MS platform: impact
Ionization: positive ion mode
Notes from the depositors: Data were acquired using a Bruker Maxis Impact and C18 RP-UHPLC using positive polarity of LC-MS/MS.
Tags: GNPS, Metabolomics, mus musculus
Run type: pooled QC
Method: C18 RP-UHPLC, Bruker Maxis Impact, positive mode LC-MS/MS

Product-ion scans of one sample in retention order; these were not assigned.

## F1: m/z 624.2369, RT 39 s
# big peaks (> 40 %)
622.0286
# mid-size peaks (10–40 %)
540.0060
# small peaks (≤ 10 %)
477.9895 / 558.0159

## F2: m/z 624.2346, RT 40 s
# big peaks (> 40 %)
622.0289
# mid-size peaks (10–40 %)
540.0056
# small peaks (≤ 10 %)
477.9894 / 558.0181

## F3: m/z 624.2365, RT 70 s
# big peaks (> 40 %)
622.0291
# mid-size peaks (10–40 %)
540.0061
# small peaks (≤ 10 %)
477.9887 / 558.0170

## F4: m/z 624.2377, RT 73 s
# big peaks (> 40 %)
622.0294
# mid-size peaks (10–40 %)
540.0064
# small peaks (≤ 10 %)
477.9897 / 558.0174

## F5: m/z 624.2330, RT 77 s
# big peaks (> 40 %)
622.0288
# mid-size peaks (10–40 %)
540.0057
# small peaks (≤ 10 %)
477.9894 / 558.0154

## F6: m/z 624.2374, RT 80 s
# big peaks (> 40 %)
622.0289
# mid-size peaks (10–40 %)
540.0055
# small peaks (≤ 10 %)
477.9898 / 558.0169

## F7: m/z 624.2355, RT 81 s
# big peaks (> 40 %)
622.0287
# mid-size peaks (10–40 %)
540.0056
# small peaks (≤ 10 %)
477.9887 / 558.0155

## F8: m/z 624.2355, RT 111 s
# big peaks (> 40 %)
622.0289
# mid-size peaks (10–40 %)
540.0061
# small peaks (≤ 10 %)
477.9888 / 558.0165

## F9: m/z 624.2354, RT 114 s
# big peaks (> 40 %)
622.0286
# mid-size peaks (10–40 %)
540.0063
# small peaks (≤ 10 %)
477.9891 / 558.0169

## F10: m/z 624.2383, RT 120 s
# big peaks (> 40 %)
622.0292
# mid-size peaks (10–40 %)
540.0063
# small peaks (≤ 10 %)
477.9887 / 558.0169

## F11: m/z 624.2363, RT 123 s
# big peaks (> 40 %)
622.0292
# mid-size peaks (10–40 %)
540.0066
# small peaks (≤ 10 %)
477.9900 / 558.0161

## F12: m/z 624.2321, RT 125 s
# big peaks (> 40 %)
622.0292
# mid-size peaks (10–40 %)
540.0067
# small peaks (≤ 10 %)
477.9899 / 558.0182

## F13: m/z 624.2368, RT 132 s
# big peaks (> 40 %)
622.0291
# mid-size peaks (10–40 %)
540.0060
# small peaks (≤ 10 %)
477.9901 / 558.0166

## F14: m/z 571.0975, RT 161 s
# big peaks (> 40 %)
301.0728
# mid-size peaks (10–40 %)
293.0145 / 302.0756
# small peaks (≤ 10 %)
279.0911 / 303.0706

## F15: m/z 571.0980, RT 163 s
# big peaks (> 40 %)
301.0724
# mid-size peaks (10–40 %)
293.0129 / 302.0748
# small peaks (≤ 10 %)
303.0712

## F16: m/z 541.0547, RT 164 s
# big peaks (> 40 %)
156.0113 / 271.0315
# mid-size peaks (10–40 %)
272.0341
# small peaks (≤ 10 %)
108.0443 / 157.0130 / 158.0075 / 273.0276

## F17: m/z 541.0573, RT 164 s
# big peaks (> 40 %)
156.0112 / 271.0325
# mid-size peaks (10–40 %)
272.0351
# small peaks (≤ 10 %)
108.0438 / 157.0148 / 158.0042 / 273.0251 / 326.9912

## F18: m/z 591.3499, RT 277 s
# big peaks (> 40 %)
278.1902
# mid-size peaks (10–40 %)
233.1326 / 279.1934

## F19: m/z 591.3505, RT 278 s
# big peaks (> 40 %)
278.1906
# mid-size peaks (10–40 %)
233.1326 / 279.1944

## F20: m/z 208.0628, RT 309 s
# big peaks (> 40 %)
184.1115
# mid-size peaks (10–40 %)
70.9831 / 185.1131
# small peaks (≤ 10 %)
120.9537 / 156.0777 / 167.0737

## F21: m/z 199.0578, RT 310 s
# big peaks (> 40 %)
184.1128
# mid-size peaks (10–40 %)
70.9822 / 88.9933 / 158.9661 / 185.1152

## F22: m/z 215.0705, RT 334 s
# big peaks (> 40 %)
184.1121 / 212.1068
# mid-size peaks (10–40 %)
185.1170 / 213.1116
# small peaks (≤ 10 %)
84.9996 / 103.0066 / 113.9635 / 156.0807

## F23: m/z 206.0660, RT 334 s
# big peaks (> 40 %)
184.1123
# mid-size peaks (10–40 %)
185.1145
# small peaks (≤ 10 %)
84.9986 / 103.0057 / 156.0809 / 168.0806 / 186.1182

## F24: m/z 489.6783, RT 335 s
# big peaks (> 40 %)
328.1020 / 333.1129 / 342.1177
# mid-size peaks (10–40 %)
268.0969 / 305.0814 / 314.0860 / 319.0971 / 334.1156
# small peaks (≤ 10 %)
240.0698 / 258.0804 / 269.1002 / 276.0907 / 320.1002 / 329.1050 / 343.1202 / 370.0966 / 388.1073 / 489.6785

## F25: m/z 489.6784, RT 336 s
# big peaks (> 40 %)
268.0966 / 319.0969 / 328.1019 / 333.1122 / 342.1176
# mid-size peaks (10–40 %)
258.0804 / 269.1004 / 305.0815 / 314.0863 / 334.1150 / 370.0965 / 388.1072
# small peaks (≤ 10 %)
240.0696 / 276.0912 / 315.0899 / 316.0849 / 320.1014 / 329.1046 / 342.0664 / 343.1197 / 360.0765 / 489.6774

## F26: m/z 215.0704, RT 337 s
# big peaks (> 40 %)
184.1106 / 212.1081
# mid-size peaks (10–40 %)
90.9036 / 131.9292 / 156.0817 / 213.1077
# small peaks (≤ 10 %)
56.9670 / 133.9265

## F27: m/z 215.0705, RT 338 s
# big peaks (> 40 %)
184.1121 / 212.1080
# mid-size peaks (10–40 %)
84.9994 / 90.9042 / 131.9274 / 185.1134 / 213.1125

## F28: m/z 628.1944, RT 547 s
# big peaks (> 40 %)
223.0611 / 355.0705
# mid-size peaks (10–40 %)
207.0336 / 224.0634 / 225.0439 / 267.0019 / 281.0507 / 285.0085 / 299.0630 / 341.0188 / 356.0695 / 357.0664 / 359.0313 / 371.0999
# small peaks (≤ 10 %)
73.0492 / 147.0646 / 149.0428 / 268.0038 / 282.0528 / 286.0170 / 297.0849 / 300.0591 / 300.0979 / 301.0623 / 361.0321 / 372.1127 / 430.0870 / 625.0378

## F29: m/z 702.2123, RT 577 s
# big peaks (> 40 %)
299.0617 / 355.0710
# mid-size peaks (10–40 %)
149.0443 / 223.0648 / 224.0638 / 225.0470 / 266.9975 / 281.0513 / 285.0112 / 300.0664 / 341.0179 / 356.0680 / 357.0717 / 359.0299 / 360.0318 / 371.1018 / 429.0875
# small peaks (≤ 10 %)
73.0486 / 147.0650 / 207.0320 / 282.0495 / 286.0109 / 297.0819 / 342.0185 / 372.1011 / 373.0965 / 431.0805 / 445.1155

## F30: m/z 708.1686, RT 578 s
# big peaks (> 40 %)
708.1708
# small peaks (≤ 10 %)
281.0524 / 282.0556 / 356.0738 / 357.0666 / 358.0658 / 361.0305 / 373.0969 / 374.0996

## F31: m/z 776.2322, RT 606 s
# big peaks (> 40 %)
355.0701
# mid-size peaks (10–40 %)
223.0627 / 225.0427 / 266.9949 / 281.0511 / 282.0527 / 285.0102 / 297.0844 / 299.0628 / 300.0627 / 341.0175 / 356.0729 / 357.0659 / 359.0301 / 360.0306 / 371.1010 / 372.1052 / 429.0881 / 445.1213
# small peaks (≤ 10 %)
73.0487 / 147.0692 / 149.0455 / 224.0642 / 301.0641 / 342.0198 / 358.0664 / 373.0992 / 430.0880

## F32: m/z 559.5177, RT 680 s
# big peaks (> 40 %)
559.5192
# small peaks (≤ 10 %)
117.9599

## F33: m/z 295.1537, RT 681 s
# big peaks (> 40 %)
115.9637 / 117.9600
# mid-size peaks (10–40 %)
119.9550 / 211.9469 / 229.9556
# small peaks (≤ 10 %)
132.9601 / 133.9741 / 148.9632 / 195.0992 / 231.9552

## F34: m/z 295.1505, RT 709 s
# big peaks (> 40 %)
115.9648 / 117.9606
# mid-size peaks (10–40 %)
119.9556 / 211.9496
# small peaks (≤ 10 %)
118.9615 / 133.9765 / 229.9549 / 231.9534 / 247.9705
